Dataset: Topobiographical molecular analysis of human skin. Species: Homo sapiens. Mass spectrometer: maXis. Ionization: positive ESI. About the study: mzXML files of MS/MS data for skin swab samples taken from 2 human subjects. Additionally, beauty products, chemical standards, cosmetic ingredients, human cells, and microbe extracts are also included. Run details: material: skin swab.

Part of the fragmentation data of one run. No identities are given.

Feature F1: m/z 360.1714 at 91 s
mz 163.0732, intensity 100; mz 105.0314, intensity 38; mz 164.0773, intensity 18

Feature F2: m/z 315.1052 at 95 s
mz 149.0578, intensity 100; mz 177.0887, intensity 24; mz 105.0325, intensity 20; mz 150.0613, intensity 10; mz 313.1600, intensity 5;
mz 106.0345, intensity 5

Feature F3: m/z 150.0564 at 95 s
mz 105.0321, intensity 100; mz 150.0580, intensity 35; mz 121.0979, intensity 18; mz 95.0466, intensity 15; mz 112.9573, intensity 14

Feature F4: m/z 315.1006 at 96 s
mz 149.0581, intensity 100; mz 105.0323, intensity 28; mz 177.0887, intensity 28; mz 150.0617, intensity 11; mz 313.1548, intensity 11

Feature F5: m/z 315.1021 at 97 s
mz 149.0579, intensity 100; mz 177.0890, intensity 47; mz 105.0318, intensity 18; mz 150.0614, intensity 12; mz 178.0910, intensity 5

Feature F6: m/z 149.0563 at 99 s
mz 149.0579, intensity 100; mz 105.0315, intensity 46; mz 132.0025, intensity 6; mz 106.0341, intensity 5; mz 113.9618, intensity 4;
mz 131.0100, intensity 3; mz 123.0793, intensity 3; mz 130.0110, intensity 2; mz 134.0333, intensity 2; mz 131.0851, intensity 2;
mz 121.0257, intensity 2; mz 121.0617, intensity 2; mz 128.0234, intensity 2

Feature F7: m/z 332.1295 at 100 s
mz 149.0575, intensity 100; mz 150.0629, intensity 23; mz 105.0324, intensity 16

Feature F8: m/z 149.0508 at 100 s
mz 105.0309, intensity 100; mz 132.0005, intensity 32; mz 106.0358, intensity 18; mz 104.9442, intensity 16; mz 126.0425, intensity 16;
mz 107.0812, intensity 15; mz 128.0031, intensity 15; mz 105.9998, intensity 14; mz 139.9740, intensity 13

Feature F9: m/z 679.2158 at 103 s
mz 365.1334, intensity 100; mz 337.1022, intensity 56; mz 366.1353, intensity 25; mz 338.1028, intensity 8; mz 367.1379, intensity 5;
mz 339.1120, intensity 5

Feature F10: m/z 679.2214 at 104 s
mz 365.1340, intensity 100; mz 337.1024, intensity 49; mz 366.1359, intensity 24; mz 338.1055, intensity 12; mz 367.1425, intensity 4

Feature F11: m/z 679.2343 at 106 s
mz 365.1326, intensity 100; mz 337.1008, intensity 66; mz 366.1355, intensity 32; mz 338.1058, intensity 14; mz 367.1426, intensity 10;
mz 339.1069, intensity 6

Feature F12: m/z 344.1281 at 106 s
mz 163.0736, intensity 100; mz 105.0323, intensity 45; mz 164.0782, intensity 13

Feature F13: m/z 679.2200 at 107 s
mz 365.1328, intensity 100; mz 337.1015, intensity 57; mz 366.1376, intensity 28; mz 338.1057, intensity 25; mz 367.1425, intensity 5;
mz 339.1086, intensity 5; mz 371.0800, intensity 4

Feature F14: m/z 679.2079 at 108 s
mz 365.1335, intensity 100; mz 337.1024, intensity 38; mz 366.1360, intensity 31; mz 338.1068, intensity 12; mz 367.1391, intensity 6

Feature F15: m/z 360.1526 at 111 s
mz 163.0733, intensity 100; mz 105.0322, intensity 23; mz 164.0771, intensity 11; mz 106.0354, intensity 6

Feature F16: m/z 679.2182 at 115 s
mz 365.1326, intensity 100; mz 337.1014, intensity 52; mz 366.1343, intensity 24; mz 338.1053, intensity 23; mz 367.1302, intensity 4

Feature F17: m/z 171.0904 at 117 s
mz 141.0529, intensity 100; mz 169.0471, intensity 82; mz 109.0269, intensity 42; mz 126.0271, intensity 33; mz 111.0406, intensity 20;
mz 123.0759, intensity 19; mz 101.0162, intensity 17; mz 169.0826, intensity 17; mz 151.0469, intensity 16; mz 127.0445, intensity 15;
mz 153.0894, intensity 15; mz 140.0352, intensity 14; mz 138.0379, intensity 13; mz 95.0861, intensity 13; mz 107.0845, intensity 12;
mz 129.0422, intensity 12; mz 139.0350, intensity 12; mz 123.0406, intensity 12; mz 142.0595, intensity 12; mz 155.1052, intensity 12;
mz 169.0127, intensity 12; mz 110.0372, intensity 11; mz 127.0736, intensity 11; mz 168.9755, intensity 11; mz 111.0783, intensity 11;
mz 155.0612, intensity 10; mz 109.1006, intensity 10; mz 111.0053, intensity 10; mz 125.0958, intensity 10; mz 142.0137, intensity 10;
mz 151.9354, intensity 10; mz 154.0242, intensity 10; mz 154.9671, intensity 10; mz 91.0520, intensity 9; mz 95.0543, intensity 9;
mz 109.1174, intensity 9

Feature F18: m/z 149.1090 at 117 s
mz 105.0330, intensity 100; mz 132.0007, intensity 21; mz 122.9811, intensity 18; mz 138.0402, intensity 17; mz 143.0296, intensity 16

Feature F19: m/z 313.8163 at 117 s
mz 149.0574, intensity 100; mz 105.0319, intensity 23; mz 150.0607, intensity 14; mz 177.0887, intensity 10

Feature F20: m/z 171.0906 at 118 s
mz 141.0530, intensity 100; mz 169.0467, intensity 87; mz 109.0252, intensity 33; mz 142.0579, intensity 32; mz 111.0065, intensity 24;
mz 126.0269, intensity 24; mz 121.0486, intensity 19; mz 151.0789, intensity 16; mz 92.9533, intensity 15; mz 112.0464, intensity 15;
mz 126.0649, intensity 15; mz 82.9468, intensity 14; mz 144.0658, intensity 14; mz 123.0805, intensity 13; mz 137.0889, intensity 13;
mz 168.9713, intensity 13; mz 111.9643, intensity 13; mz 130.0016, intensity 13; mz 154.0207, intensity 13; mz 103.0385, intensity 12;
mz 107.9616, intensity 12; mz 139.0363, intensity 12; mz 151.0374, intensity 12; mz 144.0977, intensity 11

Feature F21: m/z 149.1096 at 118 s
mz 105.0327, intensity 100; mz 106.0330, intensity 26; mz 120.0880, intensity 21; mz 99.0042, intensity 18; mz 126.0448, intensity 18;
mz 147.0279, intensity 16; mz 138.0309, intensity 15; mz 149.1109, intensity 14; mz 130.0039, intensity 13

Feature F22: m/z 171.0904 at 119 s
mz 141.0517, intensity 100; mz 169.0476, intensity 82; mz 109.0262, intensity 53; mz 112.0464, intensity 21; mz 142.0573, intensity 20;
mz 155.1044, intensity 20; mz 159.0677, intensity 20; mz 111.0394, intensity 19; mz 110.9735, intensity 15; mz 123.0780, intensity 13;
mz 111.0060, intensity 13; mz 121.0464, intensity 12; mz 127.0366, intensity 12; mz 151.0750, intensity 12; mz 103.0377, intensity 12;
mz 152.1036, intensity 12; mz 118.9599, intensity 11; mz 148.0180, intensity 11; mz 151.1156, intensity 11; mz 152.0778, intensity 11;
mz 169.1006, intensity 11; mz 124.0838, intensity 11; mz 149.1157, intensity 11; mz 105.0339, intensity 10; mz 109.0623, intensity 10;
mz 113.9618, intensity 10; mz 125.0179, intensity 10; mz 145.0626, intensity 10; mz 95.0485, intensity 10; mz 99.0418, intensity 10;
mz 111.9390, intensity 10; mz 122.9723, intensity 10; mz 125.0557, intensity 10; mz 138.0402, intensity 10; mz 154.0231, intensity 10;
mz 155.0290, intensity 10

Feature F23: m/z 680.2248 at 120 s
mz 365.1329, intensity 100; mz 337.1006, intensity 63; mz 366.1370, intensity 30; mz 338.1069, intensity 8; mz 367.1390, intensity 7

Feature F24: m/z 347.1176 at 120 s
mz 185.0782, intensity 100; mz 153.0524, intensity 23; mz 139.0365, intensity 19; mz 125.0585, intensity 15; mz 165.0574, intensity 13;
mz 123.0431, intensity 13; mz 154.0600, intensity 12; mz 165.0838, intensity 11; mz 110.0365, intensity 11; mz 164.0797, intensity 10;
mz 111.0448, intensity 9; mz 140.0419, intensity 8; mz 126.0649, intensity 8; mz 163.0719, intensity 8; mz 283.1802, intensity 8;
mz 105.0332, intensity 7; mz 94.0434, intensity 7; mz 186.0813, intensity 7; mz 209.0595, intensity 7; mz 287.0947, intensity 7;
mz 311.2123, intensity 7; mz 149.0550, intensity 7; mz 251.0836, intensity 7; mz 309.2198, intensity 7; mz 138.9996, intensity 6;
mz 151.0863, intensity 6; mz 190.9979, intensity 6; mz 220.0343, intensity 6; mz 155.0314, intensity 6; mz 316.1561, intensity 6;
mz 341.8745, intensity 6; mz 107.0361, intensity 6; mz 276.0592, intensity 6; mz 159.0752, intensity 6; mz 170.0507, intensity 6;
mz 209.0077, intensity 6

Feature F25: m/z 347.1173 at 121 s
mz 185.0777, intensity 100; mz 125.0566, intensity 22; mz 186.0814, intensity 18; mz 110.0339, intensity 15; mz 153.0507, intensity 14;
mz 106.0367, intensity 10; mz 121.0617, intensity 10; mz 155.0340, intensity 10; mz 165.0486, intensity 9; mz 105.0311, intensity 8;
mz 163.0364, intensity 8; mz 202.0844, intensity 7; mz 340.1526, intensity 7; mz 123.0457, intensity 7; mz 293.1188, intensity 7;
mz 111.0435, intensity 7; mz 287.0711, intensity 7; mz 137.0888, intensity 6; mz 155.0859, intensity 6; mz 182.1162, intensity 6;
mz 199.0716, intensity 6; mz 127.0602, intensity 6; mz 110.0685, intensity 6; mz 171.0789, intensity 6; mz 171.1439, intensity 6;
mz 175.1228, intensity 6; mz 326.1016, intensity 6; mz 142.0564, intensity 6; mz 232.0919, intensity 6; mz 292.0952, intensity 6;
mz 128.0436, intensity 5; mz 149.0477, intensity 5; mz 158.9548, intensity 5; mz 159.0777, intensity 5; mz 251.0332, intensity 5;
mz 154.0603, intensity 5

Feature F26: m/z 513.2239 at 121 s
mz 365.1340, intensity 100; mz 366.1349, intensity 30; mz 171.1002, intensity 11; mz 137.0958, intensity 7; mz 353.1074, intensity 6;
mz 313.0845, intensity 6; mz 418.2172, intensity 6; mz 139.0418, intensity 6; mz 149.0235, intensity 6; mz 167.0720, intensity 6;
mz 395.7307, intensity 6; mz 267.1083, intensity 5; mz 415.0739, intensity 5; mz 215.0581, intensity 5; mz 112.9869, intensity 5;
mz 130.1013, intensity 5; mz 172.1050, intensity 5; mz 297.0943, intensity 5; mz 359.2534, intensity 5; mz 362.1192, intensity 5;
mz 256.0508, intensity 5; mz 281.0497, intensity 5; mz 355.0565, intensity 5; mz 368.1437, intensity 5; mz 391.0736, intensity 5;
mz 428.0732, intensity 5; mz 477.1972, intensity 5; mz 421.7007, intensity 4; mz 337.1030, intensity 4

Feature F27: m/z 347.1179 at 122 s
mz 185.0790, intensity 100; mz 139.0388, intensity 29; mz 105.0298, intensity 12; mz 186.0815, intensity 12; mz 154.0577, intensity 9;
mz 153.0520, intensity 8; mz 164.0764, intensity 8; mz 206.0178, intensity 8; mz 142.0587, intensity 8; mz 95.0092, intensity 7;
mz 133.0867, intensity 7; mz 165.0748, intensity 7; mz 177.0249, intensity 7; mz 106.0347, intensity 7; mz 162.0934, intensity 7;
mz 345.1293, intensity 7; mz 123.0407, intensity 6; mz 169.0877, intensity 6; mz 275.1219, intensity 6; mz 345.2040, intensity 6;
mz 118.0423, intensity 6; mz 151.0643, intensity 6; mz 158.0788, intensity 6; mz 163.0723, intensity 6; mz 140.0446, intensity 6;
mz 144.1016, intensity 6; mz 256.0127, intensity 6; mz 259.1045, intensity 6; mz 265.1073, intensity 6; mz 328.0991, intensity 6;
mz 109.0281, intensity 6; mz 121.0617, intensity 6; mz 125.0593, intensity 6; mz 155.0315, intensity 6; mz 221.0737, intensity 6;
mz 299.0921, intensity 6

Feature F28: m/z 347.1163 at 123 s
mz 185.0788, intensity 100; mz 153.0526, intensity 33; mz 110.0317, intensity 20; mz 219.0417, intensity 14; mz 154.0594, intensity 14;
mz 186.0830, intensity 14; mz 139.0358, intensity 13; mz 164.0762, intensity 13; mz 125.0582, intensity 12; mz 165.0798, intensity 12;
mz 215.0611, intensity 12; mz 155.0300, intensity 11; mz 140.0408, intensity 11; mz 137.0260, intensity 10; mz 235.0858, intensity 9;
mz 345.1763, intensity 9; mz 138.9926, intensity 9; mz 325.6581, intensity 8; mz 171.0608, intensity 8; mz 230.1153, intensity 8;
mz 147.0424, intensity 8; mz 163.0759, intensity 8; mz 127.0333, intensity 7; mz 184.0773, intensity 7; mz 241.1594, intensity 7;
mz 105.0319, intensity 7; mz 157.0830, intensity 7; mz 181.0873, intensity 7; mz 195.1111, intensity 7; mz 213.1279, intensity 7;
mz 244.1076, intensity 7; mz 307.1502, intensity 7; mz 111.0435, intensity 7; mz 184.0584, intensity 7; mz 227.0853, intensity 7;
mz 275.0956, intensity 7

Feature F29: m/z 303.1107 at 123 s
mz 137.0582, intensity 100; mz 122.0325, intensity 18; mz 285.2774, intensity 9; mz 204.9576, intensity 8; mz 181.0625, intensity 7;
mz 268.0223, intensity 7; mz 171.1023, intensity 7; mz 273.1128, intensity 7; mz 136.9190, intensity 7; mz 94.0414, intensity 6;
mz 129.1462, intensity 6; mz 247.1518, intensity 6; mz 271.0513, intensity 6; mz 284.1648, intensity 6; mz 105.0360, intensity 6;
mz 113.0546, intensity 6; mz 153.0600, intensity 6; mz 155.1132, intensity 6; mz 157.1378, intensity 6; mz 178.0740, intensity 6;
mz 221.0028, intensity 6; mz 255.0610, intensity 6; mz 274.1105, intensity 6; mz 277.0677, intensity 6; mz 138.0614, intensity 6;
mz 152.0591, intensity 6; mz 153.0968, intensity 6; mz 180.0587, intensity 6; mz 211.0766, intensity 6; mz 242.0834, intensity 6;
mz 245.1182, intensity 6; mz 134.9626, intensity 5; mz 139.0395, intensity 5; mz 197.0097, intensity 5; mz 220.0521, intensity 5;
mz 243.0974, intensity 5

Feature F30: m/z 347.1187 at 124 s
mz 185.0783, intensity 100; mz 153.0538, intensity 13; mz 193.0443, intensity 11; mz 125.0576, intensity 9; mz 139.0358, intensity 7;
mz 163.0707, intensity 6; mz 164.0783, intensity 6; mz 207.1123, intensity 5; mz 327.0834, intensity 5; mz 111.0411, intensity 4;
mz 154.0585, intensity 4; mz 186.0856, intensity 4
